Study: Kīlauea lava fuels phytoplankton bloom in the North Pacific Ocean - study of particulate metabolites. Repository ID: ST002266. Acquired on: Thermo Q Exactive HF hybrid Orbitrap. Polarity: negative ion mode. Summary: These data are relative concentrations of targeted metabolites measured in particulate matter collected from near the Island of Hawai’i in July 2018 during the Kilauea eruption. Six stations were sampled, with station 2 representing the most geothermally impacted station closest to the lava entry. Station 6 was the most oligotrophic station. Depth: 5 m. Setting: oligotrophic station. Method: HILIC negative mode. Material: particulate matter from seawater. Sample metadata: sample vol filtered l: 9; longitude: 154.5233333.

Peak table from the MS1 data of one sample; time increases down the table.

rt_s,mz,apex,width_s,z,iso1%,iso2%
986,82.0286,7.4e4,7,-,-,-
986,207.9530,6.6e4,11,-,-,-
987,61.0029,2.3e5,11,-,-,-
987,87.0076,8.9e4,33,-,-,-
989,61.0271,1.8e5,31,-,-,-
989,91.0290,1.5e5,13,-,-,-
989,118.0401,7.7e4,12,-,-,-
990,129.0547,8.1e4,27,-,-,-
991,268.8991,1.3e5,57,-,-,-
991,60.9740,1.1e5,16,-,-,-
992,117.0183,8.4e4,20,-,-,-
992,61.0069,8.2e4,7,-,-,-
993,60.8694,3.0e5,7,-,-,-
993,195.9054,1.4e5,58,-,-,-
993,253.9218,6.8e4,7,-,-,-
994,114.9330,2.7e5,36,-,-,-
994,214.0814,2.2e5,12,-,-,-
994,174.9406,9.4e4,32,-,-,-
994,192.9107,6.5e4,12,-,-,-
995,130.9827,9.4e4,17,-,-,-
995,138.0188,8.1e4,15,-,-,-
995,89.0232,7.2e4,13,-,-,-
995,150.9496,6.1e4,6,-,-,-
996,155.9995,9.7e4,6,-,-,-
997,212.0174,5.9e4,8,-,-,-
998,212.8726,7.2e4,12,-,-,-
998,270.0660,6.5e4,8,-,-,-
999,135.9817,7.0e4,20,-,-,-
1001,115.0390,1.5e5,86,-,-,-
1001,120.9537,7.3e4,31,-,-,-
1001,314.8670,6.3e4,8,-,-,-
1003,61.0095,9.6e4,21,-,-,-
1003,134.9597,6.6e4,10,-,-,-
1005,195.9311,5.7e4,11,-,-,-
1006,61.0359,1.4e5,55,-,-,-
1007,60.9737,1.1e5,28,-,-,-
1007,207.9529,7.3e4,19,-,-,-
1007,214.8325,6.3e4,7,-,-,-
1009,109.9410,6.6e4,11,-,-,-
1010,132.0558,1.7e5,11,-,-,-
1010,184.9373,6.5e4,10,-,-,-
1011,238.8699,4.7e4,11,-,-,-
1012,61.0271,1.8e5,35,-,-,-
1012,60.9571,1.3e5,7,-,-,-
1012,222.9300,9.0e4,46,-,-,-
1012,103.0390,6.5e4,15,-,-,-
1012,157.0117,5.5e4,7,-,-,-
1012,129.0546,4.9e4,6,-,-,-
1013,61.0170,1.2e5,6,-,-,-
1014,214.0805,2.5e5,55,-,-,-
1014,227.7145,1.0e5,20,-,-,-
1018,155.9996,9.3e4,18,-,-,-
1018,112.9845,5.4e4,5,-,-,-
1019,63.9995,8.3e4,8,-,-,-
1020,214.8325,9.7e4,16,-,-,-
1020,165.0186,9.2e4,19,-,-,-
1020,138.0187,8.8e4,27,-,-,-
1020,350.8676,8.0e4,26,-,-,-
1020,85.0283,6.2e4,20,-,-,-
1021,116.9334,1.9e5,48,-,-,-
1021,145.0510,1.4e5,12,-,-,-
1021,91.0290,1.3e5,11,-,-,-
1021,82.0287,1.2e5,5,-,-,-
1022,206.1629,5.4e4,4,-,-,-
1023,61.0097,1.1e5,15,-,-,-
1023,190.9183,9.7e4,91,-,-,-
1023,211.2818,6.7e4,12,-,-,-
1023,111.0189,6.3e4,6,-,-,-
1023,195.9311,5.9e4,9,-,-,-
1024,130.9827,1.1e5,15,-,-,-
1025,208.9496,1.2e5,13,-,-,-
1025,161.9793,6.9e4,6,-,-,-
1025,134.8642,5.6e4,8,-,-,-
1027,60.9741,1.4e5,34,-,-,-
1027,89.0232,9.4e4,17,-,-,-
1027,109.9410,7.1e4,8,-,-,-
1028,132.8669,9.2e4,26,-,-,-
1028,212.8344,8.6e4,34,-,-,-
1028,120.9538,7.3e4,7,-,-,-
1028,61.0170,1.3e5,7,-,-,-
1030,61.0272,1.6e5,11,-,-,-
1030,196.9277,9.6e4,6,-,-,-
1031,87.0076,8.8e4,36,-,-,-
1031,184.9374,5.9e4,16,-,-,-
1031,107.9331,5.1e4,6,-,-,-
1032,61.0099,1.0e5,15,-,-,-
1032,133.0173,9.5e4,33,-,-,-
1033,132.0557,1.5e5,6,-,-,-
1033,157.0116,5.7e4,7,-,-,-
1035,174.9405,1.1e5,33,-,-,-
1036,79.9562,8.5e4,8,-,-,-
1036,270.0661,6.7e4,14,-,-,-
1038,155.9996,1.0e5,9,-,-,-
1038,109.9409,6.9e4,8,-,-,-
1038,135.9817,6.1e4,8,-,-,-
1040,254.9188,6.4e4,8,-,-,-
1040,148.1124,5.2e4,7,-,-,-
1040,91.0290,2.5e5,12,-,-,-
1040,101.0233,1.1e5,89,-,-,-
1040,120.0557,1.0e5,7,-,-,-
1040,207.9530,8.2e4,20,-,-,-
1041,214.8324,5.8e4,8,-,-,-
1042,209.0088,3.0e5,9,-,-,-
1042,227.7191,1.0e5,15,-,-,-
1043,103.9884,1.1e5,67,-,-,-
1043,156.9957,7.8e4,9,-,-,-
1043,199.1699,7.5e4,14,-,-,-
1044,195.9054,2.5e5,16,-,-,-
1044,165.0186,1.7e5,11,-,-,-
1044,316.8907,1.1e5,15,-,-,-
1044,130.9827,9.1e4,8,-,-,-
1044,89.0233,6.8e4,16,-,-,-
1045,136.8907,2.5e5,12,-,-,-
1045,143.9147,1.7e5,20,-,-,-
1045,196.9027,8.3e4,7,-,-,-
1045,192.9108,7.4e4,10,-,-,-
1046,272.8838,9.6e4,8,-,-,-
1047,135.8939,1.2e5,9,-,-,-
1047,60.9742,8.7e4,11,-,-,-
1047,138.9135,4.6e4,13,-,-,-
1048,118.9258,2.6e5,13,-,-,-
1048,216.8535,1.4e5,8,-,-,-
1048,150.9496,7.4e4,18,-,-,-
1052,164.9386,9.8e4,62,-,-,-
1052,135.9817,5.9e4,5,-,-,-
1053,227.7152,1.3e5,10,-,-,-
1053,61.0170,1.3e5,8,-,-,-
1053,121.0509,7.2e4,11,-,-,-
1054,132.0557,1.8e5,28,-,-,-
1054,120.0557,1.2e5,7,-,-,-
1054,61.0090,1.0e5,60,-,-,-
1054,61.0061,8.2e4,8,-,-,-
1054,195.9311,7.4e4,22,-,-,-
1054,60.9475,1.4e5,12,-,-,-
1054,61.0275,1.1e5,7,-,-,-
1054,98.0236,1.0e5,25,-,-,-
1054,60.9672,9.9e4,15,-,-,-
1055,155.9996,1.2e5,12,-,-,-
1056,208.9496,1.0e5,46,-,-,-
1057,130.9827,8.6e4,7,-,-,-
1058,88.0029,7.5e4,19,-,-,-
1058,284.2681,4.6e4,6,-,-,-
1059,227.7174,1.2e5,14,-,-,-
1061,61.0270,2.0e5,39,-,-,-
1062,60.9739,1.2e5,13,-,-,-
1062,171.1384,1.1e5,12,-,-,-
1063,184.9372,6.8e4,10,-,-,-
1064,79.9562,8.2e4,20,-,-,-
1065,270.0662,7.3e4,10,-,-,-
1066,214.0806,2.3e5,22,-,-,-
1067,131.0816,1.1e5,18,-,-,-
1068,117.0183,8.6e4,21,-,-,-
1068,156.9957,6.5e4,11,-,-,-
1069,173.1038,2.1e5,23,-,-,-
1069,60.9475,1.9e5,15,-,-,-
1069,60.9741,1.0e5,15,-,-,-
1070,89.0233,1.0e5,13,-,-,-
1071,60.9567,2.0e5,50,-,-,-
1071,150.9496,7.1e4,7,-,-,-
1075,214.8324,1.2e5,53,-,-,-
1075,60.9667,1.0e5,16,-,-,-
1075,97.9584,7.0e4,35,-,-,-
1076,207.9530,1.0e5,24,-,-,-
1077,264.9433,8.0e4,12,-,-,-
1079,134.9597,6.6e4,22,-,-,-
1080,61.0360,1.9e5,12,-,-,-
1080,140.9647,1.0e5,21,-,-,-
1080,60.9789,1.1e5,20,-,-,-
1080,61.0036,1.1e5,18,-,-,-
1080,133.0173,7.0e4,9,-,-,-
1080,199.1700,6.8e4,12,-,-,-
1080,157.0116,5.9e4,8,-,-,-
1081,132.8669,6.7e4,16,-,-,-
1082,98.9657,1.6e5,21,-,-,-
1082,107.9331,8.3e4,7,-,-,-
1083,117.0183,6.6e4,10,-,-,-
1085,228.0700,1.3e5,194,-,-,-
1085,138.9367,9.5e4,14,-,-,-
1085,88.0028,6.4e4,24,-,-,-
1086,158.0075,2.7e5,91,-,-,-
1086,82.0286,1.2e5,10,-,-,-
1086,89.0232,5.8e4,7,-,-,-
1087,214.0801,3.1e5,77,-,-,-
1087,61.0359,1.3e5,6,-,-,-
1088,92.0243,2.1e5,7,-,-,-
1088,98.0236,1.3e5,20,-,-,-
1088,207.9531,8.8e4,15,-,-,-
1088,256.2363,8.3e4,45,-,-,-
1089,283.6296,9.0e4,89,-,-,-
1089,284.2680,6.1e4,10,-,-,-
1090,60.9748,8.7e4,14,-,-,-
1091,164.9344,7.6e4,19,-,-,-
1091,206.1626,5.7e4,8,-,-,-
1093,109.9410,5.6e4,19,-,-,-
1093,157.0115,8.4e4,6,-,-,-
1093,96.9764,7.4e4,19,-,-,-
1095,60.9668,1.0e5,7,-,-,-
1095,283.6374,9.8e4,375,-,-,-
1095,264.9431,8.2e4,29,-,-,-
1096,60.8694,3.1e5,17,-,-,-
1097,118.0401,7.5e4,11,-,-,-
1098,60.9475,2.0e5,27,-,-,-
1098,61.0358,1.4e5,6,-,-,-
1099,171.1383,8.1e4,13,-,-,-
1100,214.0811,2.3e5,6,-,-,-
1101,132.0557,2.5e5,6,-,-,-
1101,136.0507,9.8e4,11,-,-,-
1102,60.9573,1.3e5,14,-,-,-
1102,63.9995,8.3e4,8,-,-,-
1103,92.0242,1.1e5,5,-,-,-
1104,98.9656,1.3e5,4,-,-,-
1104,133.0173,7.2e4,8,-,-,-
1105,227.7122,1.2e5,14,-,-,-
1105,60.9671,1.1e5,15,-,-,-
1105,112.9845,7.3e4,22,-,-,-
1106,60.9737,1.1e5,29,-,-,-
1106,165.0186,8.5e4,18,-,-,-
1107,140.9647,7.4e4,20,-,-,-
1108,138.0187,8.7e4,30,-,-,-
1108,132.8669,8.0e4,10,-,-,-
1109,121.0509,3.0e5,5,-,-,-
1109,145.0510,2.7e5,6,-,-,-
1109,105.0447,1.8e5,7,-,-,-
1109,148.0508,1.7e5,7,-,-,-
1109,134.0351,1.4e5,6,-,-,-
1110,98.9657,2.0e5,15,-,-,-
1110,227.7151,1.3e5,7,-,-,-
1110,95.0239,1.0e5,12,-,-,-
1110,134.9596,7.1e4,13,-,-,-
1112,60.8694,2.7e5,6,-,-,-
1113,184.9373,8.2e4,17,-,-,-
1114,120.9537,6.2e4,5,-,-,-
1117,61.0043,1.4e5,12,-,-,-
1117,61.0096,1.1e5,37,-,-,-
1117,212.8344,8.3e4,29,-,-,-
1118,156.9425,7.7e4,13,-,-,-
1118,227.7135,1.3e5,16,-,-,-
1118,190.9182,1.1e5,17,-,-,-
1118,165.0186,8.0e4,5,-,-,-
1118,133.0173,6.2e4,8,-,-,-
1120,60.9565,1.9e5,66,-,-,-
1120,237.1246,1.1e5,85,-,-,-
1121,61.0097,1.2e5,6,-,-,-
1121,60.9750,8.8e4,8,-,-,-
1121,138.0187,6.4e4,6,-,-,-
1122,252.9212,9.5e4,12,-,-,-
1123,112.9845,7.3e4,12,-,-,-
1124,61.0360,1.2e5,10,-,-,-
1125,193.9729,5.8e4,8,-,-,-
1125,134.8936,5.8e4,5,-,-,-
1126,138.9134,5.4e4,9,-,-,-
1128,61.0169,1.7e5,55,-,-,-
1128,61.0052,9.1e4,8,-,-,-
1128,134.0350,8.2e4,14,-,-,-
1128,98.0236,8.0e4,17,-,-,-
1129,61.0271,2.1e5,57,-,-,-
1129,92.9588,2.1e5,69,-,-,-
1129,60.9789,1.1e5,15,-,-,-
1130,172.9763,8.6e4,27,-,-,-
1130,194.9302,5.0e4,7,-,-,-
1131,131.0353,1.2e5,16,-,-,-
1131,120.0557,1.0e5,14,-,-,-
1131,163.0618,9.1e4,22,-,-,-
1131,96.9763,6.8e4,19,-,-,-
1131,95.0240,6.3e4,11,-,-,-
1132,227.7113,1.1e5,12,-,-,-
1132,60.8694,3.1e5,5,-,-,-
1132,61.0269,1.8e5,9,-,-,-
1134,157.0511,1.4e5,9,-,-,-
1134,118.0401,1.3e5,18,-,-,-
1134,60.9747,1.2e5,10,-,-,-
1134,130.0401,1.0e5,17,-,-,-
1134,105.0447,9.8e4,19,-,-,-
1134,133.0173,6.6e4,8,-,-,-
1135,98.9657,1.4e5,22,-,-,-
1135,249.9705,1.4e5,52,-,-,-
1137,89.0233,8.4e4,8,-,-,-
1138,118.9411,2.0e5,13,-,-,-
1138,171.1384,1.0e5,15,-,-,-
1138,61.0092,8.9e4,8,-,-,-
1139,78.9579,9.2e4,15,-,-,-
1139,129.0547,6.0e4,12,-,-,-
1140,143.1069,2.2e5,30,-,-,-
1140,158.9246,1.9e5,11,-,-,-
1140,121.0285,1.8e5,12,-,-,-
1140,60.9737,1.2e5,25,-,-,-
1141,82.0286,1.4e5,14,-,-,-
1141,148.0507,1.1e5,14,-,-,-
1141,211.2816,6.1e4,11,-,-,-
1142,348.8700,2.7e5,176,-,-,-
1142,61.0097,9.7e4,13,-,-,-
1142,107.9331,6.8e4,15,-,-,-
1142,132.8669,5.8e4,14,-,-,-
1143,145.0511,2.5e5,6,-,-,-
1143,61.0032,1.8e5,21,-,-,-
1143,161.9794,6.5e4,8,-,-,-
1145,134.9597,1.1e5,36,-,-,-
1145,60.9741,1.0e5,15,-,-,-
1148,60.9474,2.1e5,77,-,-,-
1150,61.0270,2.1e5,49,-,-,-
1150,61.0359,1.5e5,19,-,-,-
1150,174.9405,1.4e5,134,-,-,-
1151,98.0236,9.7e4,16,-,-,-
1151,94.9559,8.1e4,32,-,-,-
1152,152.9167,6.5e4,11,-,-,-
1152,162.9761,5.2e4,6,-,-,-
1153,214.0802,2.4e5,52,-,-,-
1153,118.0401,1.3e5,6,-,-,-
1153,123.0554,1.2e5,10,-,-,-
1153,159.0668,1.1e5,7,-,-,-
1153,112.9845,6.0e4,9,-,-,-
1154,61.0094,1.3e5,20,-,-,-
1154,111.0189,9.7e4,16,-,-,-
1156,213.0736,2.9e5,10,-,-,-
1156,156.9424,6.4e4,6,-,-,-
1157,60.9575,1.3e5,6,-,-,-
1157,271.9009,8.4e4,8,-,-,-
1157,256.2365,8.0e4,6,-,-,-
1157,89.0232,6.4e4,13,-,-,-
1157,138.0188,7.4e4,23,-,-,-
1161,87.0076,7.2e4,16,-,-,-
1162,133.0509,5.9e4,7,-,-,-
1165,68.0129,2.6e5,11,-,-,-
1165,136.0507,1.8e5,7,-,-,-
1165,148.0508,1.6e5,14,-,-,-
1165,105.0447,1.3e5,11,-,-,-
1165,60.9744,9.7e4,18,-,-,-
1165,258.9112,8.8e4,5,-,-,-
1165,123.0555,8.6e4,5,-,-,-
1166,121.0509,1.4e5,14,-,-,-
1166,131.0353,1.1e5,14,-,-,-
1166,60.9794,9.0e4,8,-,-,-
1166,112.9846,8.0e4,14,-,-,-
1166,250.9230,5.6e4,6,-,-,-
1167,98.0236,9.2e4,29,-,-,-
1169,65.0132,2.5e5,14,-,-,-
1169,145.0511,2.5e5,14,-,-,-
1169,122.0350,2.1e5,14,-,-,-
1169,92.0243,2.0e5,8,-,-,-
1169,82.0286,2.0e5,23,-,-,-
1169,118.0401,1.4e5,13,-,-,-
1169,134.0350,1.4e5,7,-,-,-
1169,163.0618,1.3e5,13,-,-,-
1169,81.0446,1.2e5,17,-,-,-
1169,82.0399,1.0e5,9,-,-,-
1169,107.0240,1.0e5,13,-,-,-
1169,171.0669,7.4e4,8,-,-,-
1169,162.9760,6.9e4,6,-,-,-
1169,156.9424,6.9e4,6,-,-,-
1169,348.8810,6.3e4,11,-,-,-
1170,212.8344,1.3e5,60,-,-,-
1170,61.0048,1.0e5,36,-,-,-
1170,140.9647,8.8e4,52,-,-,-
1170,99.9246,7.3e4,13,-,-,-
1172,362.8717,5.3e4,8,-,-,-
1173,114.9352,3.1e5,8,-,-,-
1173,61.0095,1.2e5,15,-,-,-
1173,134.9596,7.5e4,16,-,-,-
1176,96.9764,7.1e4,6,-,-,-
1177,350.8678,7.0e4,8,-,-,-
1179,61.0169,2.0e5,10,-,-,-
1179,127.8963,1.4e5,22,-,-,-
1179,60.9665,1.0e5,9,-,-,-
1179,171.1383,9.5e4,92,-,-,-
1180,318.8584,1.2e5,12,-,-,-
1180,86.0235,5.5e4,6,-,-,-
1181,134.0350,8.6e4,14,-,-,-
1182,227.7134,1.4e5,29,-,-,-
1182,139.9371,7.9e4,10,-,-,-
1182,212.8726,7.3e4,14,-,-,-
1182,116.9334,2.2e5,78,-,-,-
1183,107.9331,1.0e5,48,-,-,-
1185,174.9405,1.2e5,17,-,-,-
1185,87.0076,8.2e4,15,-,-,-
1187,117.0397,1.1e5,130,-,-,-
1188,156.9423,6.6e4,25,-,-,-
1190,249.9706,1.1e5,46,-,-,-
1192,60.9669,1.3e5,9,-,-,-
1192,135.9818,7.4e4,9,-,-,-
1193,82.0286,1.3e5,11,-,-,-
1193,136.0507,9.8e4,12,-,-,-
1193,81.0446,9.7e4,19,-,-,-
1193,95.0239,9.0e4,14,-,-,-
1193,112.9845,7.7e4,18,-,-,-
1193,99.9246,7.3e4,20,-,-,-
1193,350.8679,6.8e4,6,-,-,-
1193,96.9763,5.4e4,8,-,-,-
1194,61.0273,1.8e5,20,-,-,-
1194,61.0104,1.4e5,9,-,-,-
1194,60.9740,1.4e5,25,-,-,-
1194,82.0399,7.1e4,6,-,-,-
1195,214.0817,2.2e5,21,-,-,-
1195,92.0243,1.1e5,9,-,-,-
1195,60.9733,9.5e4,11,-,-,-
1196,326.8754,1.1e5,8,-,-,-
1197,131.0353,2.4e5,8,-,-,-
1197,120.0557,2.3e5,8,-,-,-
1197,121.0509,2.1e5,10,-,-,-
1197,61.0030,2.0e5,22,-,-,-
1197,148.0508,2.0e5,10,-,-,-
